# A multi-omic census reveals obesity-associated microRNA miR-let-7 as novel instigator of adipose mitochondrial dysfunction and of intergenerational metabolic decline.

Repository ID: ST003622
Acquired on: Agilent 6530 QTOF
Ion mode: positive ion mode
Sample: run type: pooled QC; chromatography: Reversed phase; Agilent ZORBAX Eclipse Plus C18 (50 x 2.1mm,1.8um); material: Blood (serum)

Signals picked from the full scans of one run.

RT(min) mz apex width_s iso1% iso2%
5.04 116.069 8.3e2 2 - -
5.05 549.210 1.6e3 4 30 -
5.05 100.076 1.8e3 8 - -
5.05 258.186 8.4e2 3 - -
5.06 499.112 2.0e3 3 - -
5.06 171.101 9.1e2 2 - -
5.07 260.166 1.9e3 2 - -
5.07 937.275 5.2e3 2 41 25
5.07 931.255 3.5e3 2 48 -
5.07 484.143 2.5e3 2 - -
5.07 915.282 2.3e3 2 55 -
5.07 77.040 1.9e3 2 - -
5.07 260.163 1.5e3 2 - -
5.07 899.314 1.4e3 2 - -
5.07 247.051 1.3e3 2 - -
5.08 125.000 3.5e3 2 - -
5.08 493.091 3.4e3 3 28 -
5.08 165.091 1.6e3 2 - -
5.08 381.191 1.4e3 3 - -
5.08 169.027 1.1e3 2 - -
5.08 290.138 1.3e3 2 - -
5.08 239.066 1.1e3 3 - -
5.09 137.133 1.6e3 2 - -
5.09 943.284 1.0e3 3 - -
5.09 549.205 8.7e2 2 - -
5.10 970.687 2.5e3 3 - -
5.11 970.793 1.9e3 2 - -
5.11 970.908 1.7e3 3 - -
5.12 969.224 8.6e2 2 - -
5.13 968.923 1.9e3 3 - -
5.14 537.117 2.6e3 3 27 -
5.14 1019.306 9.3e2 2 - -
5.14 1009.351 3.7e3 2 48 -
5.14 1025.326 1.1e3 2 46 -
5.14 351.117 9.8e2 2 - -
5.16 543.139 1.7e3 3 - -
5.16 216.162 9.3e2 2 - -
5.17 163.133 4.6e3 2 15 -
5.17 185.115 1.8e3 3 - -
5.18 107.070 1.2e3 3 - -
5.18 581.145 3.8e3 3 29 15
5.18 125.000 2.0e3 5 - -
5.18 288.216 1.8e3 2 - -
5.19 291.077 1.5e3 2 - -
5.19 283.090 1.1e3 3 - -
5.19 536.763 2.6e3 2 78 -
5.20 587.163 3.7e3 3 23 -
5.21 158.001 1.1e3 2 - -
5.23 625.172 2.5e3 3 38 -
5.23 572.520 1.9e3 3 - -
5.23 331.210 1.4e3 4 - -
5.23 313.095 1.2e3 2 - -
5.23 417.126 9.1e2 6 - -
5.23 631.189 5.1e3 3 30 14
5.23 309.226 1.2e3 4 - -
5.23 188.127 1.1e3 2 - -
5.24 248.167 1.4e3 1 - -
5.26 669.195 1.7e3 2 - -
5.27 675.214 3.9e3 2 - -
5.27 335.106 1.1e3 2 - -
5.27 245.115 9.4e2 2 - -
5.27 151.097 1.9e3 2 - -
5.28 1000.249 2.2e3 3 - -
5.28 999.999 2.0e3 2 95 -
5.28 1000.738 1.5e3 3 - -
5.28 999.749 9.1e2 2 - -
5.29 719.238 1.1e3 3 - -
5.30 232.098 9.9e2 3 - -
5.31 308.152 9.1e2 3 - -
5.32 121.140 1.4e3 13 - -
5.32 308.148 1.1e3 3 - -
5.33 741.289 2.4e3 3 44 -
5.33 417.127 1.2e3 2 - -
5.34 385.175 2.3e3 2 35 -
5.34 121.171 9.5e2 6 - -
5.35 383.201 1.1e3 2 - -
5.35 183.101 5.3e3 2 - -
5.35 205.084 3.1e3 2 - -
5.35 121.137 1.8e3 8 - -
5.35 89.060 1.3e3 2 - -
5.35 165.090 1.2e3 1 - -
5.36 246.242 2.8e3 2 20 -
5.37 808.410 3.1e3 2 45 -
5.37 404.710 3.7e3 2 38 -
5.37 813.361 2.1e3 2 44 -
5.38 200.129 2.6e3 3 - -
5.38 346.127 2.1e3 2 - -
5.38 549.212 1.7e3 3 - -
5.38 158.003 1.5e3 20 - -
5.38 426.723 1.4e3 2 - -
5.38 116.071 1.3e3 3 - -
5.39 122.054 3.0e3 15 - -
5.39 146.979 1.3e3 5 - -
5.39 572.247 9.8e2 2 - -
5.40 252.156 4.5e3 2 - -
5.40 230.174 3.5e3 2 - -
5.40 171.149 9.2e2 2 - -
5.40 212.164 2.0e3 2 - -
5.41 151.110 8.7e2 3 - -
5.41 281.176 1.3e3 2 - -
5.41 241.179 1.2e3 3 - -
5.43 133.086 3.9e3 2 - -
5.43 77.040 3.3e3 2 - -
5.43 89.060 2.3e3 2 - -
5.43 209.118 1.7e3 2 - -
5.43 139.074 1.3e3 2 - -
5.44 141.026 1.1e3 2 - -
5.44 121.136 2.3e3 2 - -
5.45 274.184 1.8e3 2 - -
5.46 253.045 1.4e3 2 - -
5.46 304.028 2.9e3 2 - -
5.46 844.418 8.5e2 3 115 -
5.48 793.334 1.6e3 1 - -
5.48 155.056 1.1e3 1 - -
5.48 147.079 1.2e3 7 - -
5.48 177.113 1.1e3 1 - -
5.50 202.143 4.6e3 2 13 -
5.50 314.210 1.0e3 2 - -
5.50 114.126 8.7e2 2 - -
5.50 258.133 4.8e3 2 - -
5.50 241.107 2.3e3 1 - -
5.50 205.086 2.0e3 2 - -
5.51 121.173 1.2e3 3 - -
5.51 105.045 8.8e2 8 - -
5.51 353.338 8.4e2 1 - -
5.52 77.039 4.3e3 7 - -
5.52 209.117 2.7e3 4 25 -
5.52 89.060 1.9e3 5 - -
5.52 166.095 9.4e2 5 - -
5.52 103.053 9.1e2 5 - -
5.53 190.086 1.9e3 2 - -
5.53 207.066 1.5e3 3 - -
5.54 389.253 1.1e3 3 - -
5.54 623.244 3.8e3 2 45 -
5.54 200.238 1.8e3 3 - -
5.54 285.133 1.7e3 3 - -
5.54 308.122 1.0e3 1 - -
5.55 307.115 5.1e3 2 - -
5.55 221.082 3.8e3 2 - -
5.55 203.069 1.4e3 2 - -
5.57 351.141 5.3e3 2 26 -
5.57 346.188 5.0e3 2 21 -
5.57 329.157 8.8e2 2 - -
5.58 121.169 1.2e3 3 - -
5.59 182.986 1.6e3 2 - -
5.59 199.133 8.6e2 2 - -
5.59 449.262 8.3e2 2 - -
5.59 226.143 1.1e3 2 - -
5.60 395.167 4.1e3 2 19 -
5.60 573.267 4.5e3 2 35 -
5.60 535.309 2.3e3 2 50 -
5.60 249.109 1.3e3 3 - -
5.61 434.238 5.2e3 3 20 -
5.61 358.128 4.1e3 2 - -
5.61 601.319 4.0e3 2 - -
5.61 439.191 2.5e3 2 24 -
5.61 336.150 1.2e3 2 - -
5.62 478.267 2.9e3 2 - -
5.62 684.418 2.2e3 2 - -
5.62 282.146 1.0e3 2 - -
5.62 211.133 9.9e2 2 - -
5.63 483.212 1.5e3 2 39 -
5.63 522.292 1.3e3 3 - -
5.64 235.097 2.4e3 2 - -
5.64 249.112 1.3e3 6 - -
5.64 217.090 1.1e3 1 - -
5.64 285.131 1.3e3 2 - -
5.64 407.177 1.2e3 2 - -
5.65 367.174 1.7e3 6 - -
5.65 151.110 1.1e3 7 - -
5.65 227.128 1.0e3 9 - -
5.65 434.215 9.6e2 2 - -
5.65 109.101 9.1e2 2 - -
5.65 191.104 2.9e3 2 - -
5.65 169.123 2.5e3 2 - -
5.65 202.144 1.9e3 2 - -
5.65 97.968 9.4e2 11 - -
5.66 130.050 1.0e3 2 - -
5.67 125.986 1.4e3 37 - -
5.67 149.023 1.6e3 1 - -
5.68 141.958 3.4e3 37 - -
5.68 314.304 1.4e3 2 - -
5.68 333.214 9.9e2 2 - -
5.68 106.085 8.9e2 11 - -
5.69 406.204 5.3e3 2 - -
5.69 81.521 8.8e2 7 - -
5.70 374.275 1.2e3 2 - -
5.70 355.264 1.2e3 1 - -
5.71 337.165 2.0e3 6 - -
5.71 455.226 9.7e2 1 - -
5.71 230.248 3.4e3 2 - -
5.71 277.143 1.1e3 14 - -
5.72 136.049 1.2e3 12 - -
5.72 147.078 1.0e3 3 - -
5.72 483.201 8.7e2 6 - -
5.72 290.270 5.0e3 2 23 -
5.72 512.335 2.1e3 3 - -
5.72 534.313 1.2e3 3 - -
5.72 224.127 8.7e2 3 - -
5.75 342.167 1.0e3 5 - -
